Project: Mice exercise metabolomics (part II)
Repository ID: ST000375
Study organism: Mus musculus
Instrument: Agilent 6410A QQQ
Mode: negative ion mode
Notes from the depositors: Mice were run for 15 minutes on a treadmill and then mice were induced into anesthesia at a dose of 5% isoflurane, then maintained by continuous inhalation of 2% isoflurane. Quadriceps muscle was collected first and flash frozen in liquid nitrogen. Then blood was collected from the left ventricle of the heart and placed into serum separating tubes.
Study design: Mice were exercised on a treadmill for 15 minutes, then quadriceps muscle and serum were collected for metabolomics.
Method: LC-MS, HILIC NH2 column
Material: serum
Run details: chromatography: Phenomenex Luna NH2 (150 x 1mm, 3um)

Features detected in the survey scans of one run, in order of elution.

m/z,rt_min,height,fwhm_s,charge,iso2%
198.068,3.88,1.3e3,16,-,-
274.054,3.88,9.7e2,21,-,-
191.056,3.90,2.1e3,69,-,-
388.818,3.90,9.4e2,21,-,-
256.378,3.90,8.3e2,5,-,-
427.309,3.90,8.3e2,27,-,-
351.220,3.92,2.3e3,13,-,-
115.043,3.92,7.4e2,8,-,-
393.017,3.92,7.2e2,52,-,-
530.102,3.93,1.1e3,18,-,-
223.010,3.93,7.1e2,11,-,-
531.100,3.95,2.2e3,58,-,-
209.198,3.95,7.5e2,23,-,-
430.128,3.97,1.8e3,75,-,-
280.981,3.97,1.0e3,9,-,-
390.021,3.98,1.8e3,85,-,-
345.091,3.98,7.6e2,20,-,-
149.046,4.00,1.9e3,69,-,-
242.223,4.00,9.5e2,16,-,-
442.143,4.03,1.4e3,74,-,-
437.108,4.07,7.1e2,21,-,-
349.015,4.08,2.5e3,9,1,50
479.116,4.08,9.9e2,65,-,-
235.064,4.08,9.5e2,23,-,-
609.079,4.08,8.4e2,17,-,-
465.101,4.10,1.0e3,34,-,-
194.987,4.10,7.9e2,28,-,-
286.105,4.10,7.3e2,18,-,-
297.244,4.12,2.0e3,21,-,-
217.052,4.12,9.5e2,25,-,-
232.923,4.13,1.1e3,15,-,-
280.983,4.15,1.4e3,44,-,-
444.142,4.17,1.3e3,62,-,-
234.008,4.23,7.1e2,8,-,-
162.841,4.25,8.1e2,8,-,-
392.017,4.27,1.1e3,18,-,-
348.020,4.30,8.2e2,37,-,-
345.088,4.30,8.1e2,17,-,-
139.024,4.30,7.1e2,26,-,-
339.034,4.33,8.6e2,21,-,-
194.988,4.35,8.6e2,19,-,-
136.935,4.35,7.4e2,51,-,-
193.055,4.37,2.4e3,231,1,-
330.976,4.43,1.2e3,14,-,-
213.186,4.43,8.9e2,27,-,-
271.157,4.43,8.5e2,31,-,-
330.079,4.43,7.1e2,19,-,-
336.900,4.47,8.5e2,5,-,-
263.055,4.48,1.3e3,29,-,-
190.015,4.48,7.8e2,49,-,-
265.148,4.50,8.4e2,44,-,-
135.973,4.52,7.3e2,31,-,-
311.203,4.53,8.9e2,13,-,-
263.057,4.55,1.4e3,16,-,-
332.916,4.57,7.6e2,27,-,-
444.978,4.60,7.8e2,35,-,-
121.030,4.62,1.2e3,15,-,-
644.960,4.62,1.0e3,118,-,-
177.043,4.62,9.4e2,24,-,-
345.089,4.63,1.1e3,18,-,-
297.185,4.63,8.5e2,10,-,-
316.062,4.63,8.1e2,30,-,-
329.094,4.63,7.2e2,12,-,-
208.072,4.65,2.3e3,183,-,-
234.004,4.65,7.7e2,14,-,-
245.185,4.67,9.9e2,13,-,-
199.171,4.68,2.7e3,25,-,-
325.019,4.68,1.2e3,14,-,-
285.187,4.68,1.0e3,6,-,-
806.989,4.72,9.0e2,46,-,-
276.933,4.72,7.6e2,24,-,-
271.089,4.73,1.0e3,19,-,-
744.953,4.73,9.9e2,266,-,-
211.133,4.77,8.2e2,33,-,-
160.842,4.78,1.0e3,75,-,-
329.091,4.78,7.8e2,6,-,-
352.855,4.78,7.7e2,17,-,-
417.072,4.80,1.4e3,90,-,-
271.156,4.80,1.0e3,11,-,-
339.033,4.80,8.7e2,24,-,-
288.907,4.82,1.1e3,18,-,-
209.934,4.83,9.9e2,54,-,-
194.987,4.85,9.3e2,16,-,-
327.019,4.85,7.4e2,9,-,-
257.925,4.87,7.9e2,45,-,-
185.153,4.87,7.6e2,7,-,-
329.096,4.88,8.3e2,6,-,-
705.992,4.88,8.0e2,158,-,-
250.043,4.88,7.9e2,8,-,-
274.053,4.92,1.6e3,42,-,-
265.148,4.92,7.7e2,19,-,-
430.974,4.92,7.3e2,61,-,-
162.840,4.93,1.0e3,48,-,-
494.970,4.93,9.9e2,33,-,-
185.156,4.95,7.9e2,28,-,-
394.977,4.95,7.9e2,19,-,-
177.039,4.97,9.8e2,24,-,-
267.161,4.97,8.8e2,30,-,-
225.079,4.98,8.4e2,12,-,-
233.002,4.98,7.7e2,22,-,-
135.971,5.00,9.7e2,13,-,-
345.091,5.02,1.1e3,22,-,-
271.157,5.03,1.0e3,7,-,-
162.839,5.03,9.2e2,17,-,-
339.034,5.05,1.1e3,9,-,-
174.955,5.05,7.1e2,13,-,-
331.104,5.07,8.8e2,19,-,-
325.021,5.08,1.1e3,24,-,-
330.082,5.08,1.1e3,79,-,-
194.986,5.10,8.0e2,9,-,-
311.909,5.10,7.2e2,14,-,-
177.043,5.12,9.6e2,7,-,-
380.976,5.12,9.6e2,124,-,-
377.085,5.13,2.3e3,51,1,-
326.030,5.13,7.6e2,18,-,-
339.036,5.15,1.1e3,53,-,-
286.102,5.15,8.0e2,18,-,-
293.177,5.17,9.7e2,38,-,-
211.063,5.17,7.3e2,36,-,-
330.975,5.18,1.2e3,50,-,-
235.184,5.18,1.0e3,9,-,-
394.975,5.18,1.0e3,29,-,-
136.936,5.18,9.0e2,49,-,-
138.020,5.18,8.6e2,22,-,-
345.087,5.20,1.2e3,38,-,-
130.993,5.22,1.9e3,158,-,-
379.083,5.22,1.2e3,37,-,-
316.063,5.22,9.5e2,24,-,-
262.063,5.22,7.3e2,34,-,-
444.975,5.23,9.6e2,57,-,-
225.081,5.23,8.0e2,21,-,-
233.926,5.23,7.2e2,13,-,-
265.148,5.25,9.8e2,82,-,-
339.033,5.27,1.2e3,14,1,-
325.020,5.27,1.2e3,7,-,-
332.917,5.27,8.6e2,54,-,-
280.983,5.30,1.2e3,65,-,-
233.923,5.30,1.1e3,22,-,-
250.041,5.30,1.0e3,28,-,-
351.228,5.30,8.5e2,27,-,-
365.032,5.32,9.0e2,59,-,-
315.251,5.33,9.3e2,14,-,-
234.921,5.33,8.8e2,25,-,-
171.139,5.35,2.8e3,189,1,-
194.906,5.35,1.7e3,74,-,-
311.910,5.35,8.5e2,8,-,-
262.061,5.35,8.1e2,9,-,-
194.989,5.35,7.9e2,23,-,-
246.047,5.37,1.2e3,9,-,-
162.842,5.37,8.0e2,9,-,-
494.967,5.38,1.1e3,41,-,-
257.926,5.38,9.7e2,25,-,-
271.160,5.40,1.3e3,46,-,-
379.088,5.40,7.7e2,8,-,-
968.001,5.42,1.0e3,185,-,-
315.255,5.42,1.0e3,30,-,-
180.996,5.43,1.2e3,5,-,-
271.086,5.43,1.0e3,62,-,-
234.925,5.43,7.8e2,25,-,-
154.948,5.47,2.2e3,181,-,-
316.064,5.47,7.4e2,15,-,-
250.039,5.48,9.3e2,14,-,-
162.839,5.48,8.7e2,9,-,-
280.987,5.50,1.0e3,13,-,-
327.023,5.52,7.9e2,7,-,-
377.087,5.53,1.7e3,36,-,-
345.092,5.55,1.2e3,25,-,-
276.054,5.55,7.3e2,8,-,-
160.845,5.57,8.5e2,8,-,-
263.056,5.58,1.7e3,46,-,-
227.200,5.58,1.2e3,5,-,-
246.051,5.58,7.9e2,22,-,-
185.154,5.58,7.4e2,28,-,-
379.084,5.58,7.3e2,17,-,-
257.925,5.60,9.8e2,12,-,-
257.155,5.60,7.8e2,20,-,-
330.919,5.63,2.0e3,78,-,-
256.237,5.63,1.4e3,87,-,-
314.906,5.63,1.1e3,71,-,-
394.974,5.63,8.8e2,17,-,-
263.054,5.65,1.9e3,9,-,-
199.806,5.65,1.6e3,22,-,-
1031.978,5.65,7.6e2,58,-,-
287.914,5.65,7.2e2,19,-,-
230.986,5.70,1.7e3,22,-,-
794.951,5.70,8.5e2,55,-,-
158.128,5.70,7.5e2,40,-,-
129.091,5.73,1.3e3,14,-,-
235.182,5.75,1.1e3,31,-,-
257.923,5.75,9.1e2,9,-,-
234.004,5.75,7.2e2,47,-,-
227.202,5.77,1.5e3,51,1,-
325.025,5.77,9.5e2,8,-,-
274.052,5.82,1.9e3,102,-,-
430.975,5.82,7.1e2,76,-,-
325.020,5.83,1.2e3,10,-,-
262.066,5.85,7.3e2,13,-,-
263.055,5.88,1.8e3,26,-,-
225.080,5.88,8.2e2,27,-,-
198.955,5.90,8.4e2,59,-,-
135.972,5.90,8.1e2,20,-,-
271.088,5.93,8.7e2,16,-,-
330.920,5.95,2.0e3,78,-,-
199.807,5.95,1.1e3,9,-,-
144.067,5.96,7.4e2,39,-,-
259.921,5.96,7.4e2,18,-,-
344.979,5.96,7.2e2,9,-,-
288.910,5.98,1.7e3,132,-,-
286.107,6.00,7.5e2,18,-,-
339.039,6.01,9.8e2,11,-,-
257.927,6.01,9.3e2,30,-,-
325.023,6.03,1.2e3,15,-,-
330.973,6.05,1.2e3,25,-,-
334.150,6.05,7.5e2,93,-,-
180.991,6.06,1.6e3,65,-,-
194.905,6.06,1.4e3,11,-,-
394.974,6.06,9.0e2,13,-,-
644.954,6.06,8.2e2,6,-,-
233.925,6.08,8.8e2,45,-,-
135.032,6.10,2.3e3,30,-,-
417.074,6.10,1.2e3,127,-,-
209.933,6.10,1.1e3,15,-,-
234.925,6.10,7.5e2,28,-,-
284.267,6.13,8.0e2,62,-,-
280.984,6.15,1.2e3,60,-,-
211.064,6.16,8.4e2,22,-,-
314.908,6.16,8.3e2,5,-,-
312.909,6.18,2.3e3,153,-,-
329.094,6.18,9.8e2,51,-,-
271.085,6.20,1.1e3,37,-,-
339.033,6.20,1.1e3,16,-,-
644.960,6.20,9.6e2,153,-,-
316.063,6.23,8.6e2,9,-,-
262.064,6.23,8.4e2,6,-,-
225.080,6.23,7.4e2,13,-,-
330.084,6.23,7.3e2,9,-,-
356.997,6.23,7.2e2,21,-,-
136.893,6.25,9.6e2,67,-,-
332.916,6.26,1.1e3,69,-,-
190.015,6.26,7.3e2,23,-,-
347.091,6.28,9.4e2,16,-,-
230.987,6.30,1.3e3,40,-,-
227.128,6.30,1.0e3,20,-,-
314.904,6.31,1.0e3,8,-,-
329.100,6.31,7.8e2,7,-,-
287.911,6.31,7.2e2,34,-,-
199.171,6.33,1.1e3,55,-,-
263.055,6.35,1.9e3,55,-,-
177.042,6.36,1.2e3,29,-,-
314.909,6.40,9.5e2,11,-,-
250.041,6.40,7.9e2,10,-,-
330.082,6.41,9.7e2,29,-,-
326.028,6.41,7.1e2,14,-,-
339.038,6.43,1.1e3,37,-,-
234.005,6.43,7.1e2,30,-,-
160.843,6.45,1.1e3,54,-,-
316.061,6.45,7.9e2,13,-,-
271.160,6.46,1.3e3,32,-,-
257.924,6.51,8.6e2,27,-,-
444.978,6.51,8.2e2,34,-,-
169.088,6.51,7.7e2,16,-,-
233.925,6.51,7.3e2,36,-,-
345.086,6.56,1.2e3,8,-,-
288.068,6.56,7.7e2,26,-,-
794.956,6.56,7.3e2,7,-,-
271.156,6.58,1.1e3,7,-,-
314.905,6.58,1.0e3,35,-,-
274.054,6.60,1.6e3,73,-,-
265.148,6.60,7.7e2,58,-,-
225.083,6.61,7.3e2,17,-,-
162.840,6.63,1.0e3,78,-,-
262.062,6.63,8.3e2,18,-,-
133.993,6.65,2.3e3,12,-,-
227.130,6.66,1.3e3,18,-,-
365.034,6.68,8.1e2,19,-,-
336.899,6.71,1.1e3,149,-,-
494.971,6.71,9.5e2,75,-,-
194.989,6.71,8.1e2,66,-,-
225.087,6.73,9.6e2,8,-,-
444.981,6.73,7.9e2,6,-,-
276.049,6.73,7.5e2,12,-,-
195.812,6.75,2.1e3,62,-,-
325.021,6.75,1.3e3,47,-,-
271.159,6.75,1.0e3,23,-,-
177.039,6.75,9.9e2,9,-,-
331.920,6.75,7.1e2,18,-,-
259.923,6.76,7.4e2,23,-,-
209.936,6.78,1.0e3,71,-,-
1031.975,6.78,7.5e2,32,-,-
235.182,6.80,1.3e3,91,-,-
329.099,6.80,8.0e2,11,-,-
270.209,6.85,1.7e3,11,1,-
199.172,6.85,1.2e3,29,-,-
314.909,6.85,9.4e2,14,-,-
194.907,6.86,1.8e3,133,-,-
134.894,6.88,2.0e3,11,-,-
208.072,6.88,1.9e3,83,-,-
234.925,6.88,8.4e2,26,-,-
306.183,6.88,8.2e2,11,-,-
705.992,6.90,7.5e2,88,-,-
316.065,6.90,7.4e2,24,-,-
144.067,6.90,7.2e2,19,-,-
271.086,6.91,9.7e2,6,-,-
794.948,6.91,8.3e2,97,-,-
230.988,6.93,1.6e3,66,-,-
257.924,6.93,9.0e2,9,-,-
241.215,6.93,7.2e2,13,-,-
227.201,6.95,1.2e3,39,-,-
225.082,6.95,8.7e2,14,-,-
187.098,6.95,8.2e2,11,-,-
332.917,6.96,8.6e2,14,-,-
339.034,6.98,9.9e2,12,-,-
136.936,6.98,7.3e2,13,-,-
180.991,7.05,1.3e3,35,-,-
271.090,7.05,9.0e2,9,-,-
61.990,7.08,2.1e3,9,-,-
177.042,7.08,1.1e3,13,-,-
330.976,7.13,1.1e3,53,-,-
325.025,7.16,1.1e3,6,-,-
329.097,7.18,8.9e2,57,-,-
209.936,7.20,1.1e3,20,-,-
329.090,7.20,8.7e2,23,-,-
332.914,7.20,7.7e2,8,-,-
280.984,7.21,1.3e3,70,-,-
177.044,7.21,9.9e2,10,-,-
329.177,7.21,7.9e2,4,-,-
444.975,7.21,7.9e2,39,-,-
154.948,7.25,1.9e3,70,-,-
162.842,7.25,7.4e2,7,-,-
136.935,7.26,7.7e2,7,-,-
211.065,7.28,8.7e2,32,-,-
544.966,7.28,8.3e2,168,-,-
257.926,7.28,7.3e2,42,-,-
286.104,7.28,7.1e2,11,-,-
171.104,7.30,1.1e3,16,-,-
199.173,7.30,9.5e2,10,-,-
494.969,7.30,8.9e2,82,-,-
262.062,7.30,8.7e2,16,-,-
125.044,7.31,1.4e3,8,-,-
208.072,7.35,1.8e3,107,-,-
288.910,7.35,1.4e3,20,-,-
307.140,7.35,8.3e2,8,-,-
199.169,7.36,1.1e3,27,-,-
330.978,7.36,9.3e2,15,-,-
271.158,7.36,8.9e2,24,-,-
234.003,7.38,9.9e2,27,-,-
241.218,7.38,9.2e2,27,-,-
136.893,7.38,8.9e2,12,-,-
381.089,7.41,1.7e3,8,-,-
277.127,7.41,8.2e2,10,-,-
131.073,7.43,9.0e2,10,-,-
339.035,7.45,1.2e3,78,-,-
284.270,7.45,1.0e3,41,-,-
259.922,7.45,7.3e2,6,-,-
209.066,7.46,1.0e3,7,-,-
245.041,7.46,9.4e2,11,-,-
129.056,7.48,9.9e2,10,-,-
258.172,7.50,8.9e2,13,-,-
155.975,7.50,7.2e2,5,-,-
225.151,7.51,1.5e3,10,-,-
855.978,7.53,8.8e2,72,-,-
345.092,7.53,7.8e2,16,-,-
245.102,7.55,1.1e3,9,-,-
241.217,7.55,8.8e2,7,-,-
427.262,7.60,9.6e2,10,-,-
235.181,7.61,1.2e3,86,-,-
136.894,7.61,8.3e2,13,-,-
391.286,7.63,2.2e3,10,1,-
250.045,7.65,7.5e2,27,-,-
345.089,7.66,9.0e2,23,-,-
194.906,7.68,1.1e3,13,-,-
162.840,7.68,8.9e2,29,-,-
135.971,7.68,8.7e2,34,-,-
444.978,7.68,7.5e2,6,-,-
271.086,7.70,1.1e3,42,-,-
394.976,7.70,8.7e2,67,-,-
271.160,7.70,7.8e2,15,-,-
227.202,7.73,1.1e3,18,-,-
271.156,7.73,8.4e2,16,-,-
233.925,7.73,8.0e2,93,-,-
330.976,7.75,1.1e3,7,-,-
256.237,7.78,1.6e3,127,-,-
325.021,7.78,1.2e3,29,-,-
136.896,7.78,1.0e3,9,-,-
241.218,7.78,9.8e2,75,-,-
211.065,7.78,8.2e2,37,-,-
217.030,7.78,8.1e2,19,-,-
199.171,7.80,1.1e3,36,-,-
209.936,7.80,9.9e2,22,-,-
380.976,7.80,8.5e2,129,-,-
276.051,7.81,7.2e2,20,-,-
161.843,7.81,7.1e2,29,-,-
271.087,7.83,1.1e3,61,-,-
177.042,7.83,1.0e3,96,-,-
288.909,7.85,1.3e3,39,-,-
194.909,7.85,1.2e3,35,-,-
217.026,7.90,8.9e2,11,-,-
245.102,7.90,7.4e2,12,-,-
245.045,7.90,7.3e2,7,-,-
330.978,7.91,1.3e3,57,-,-
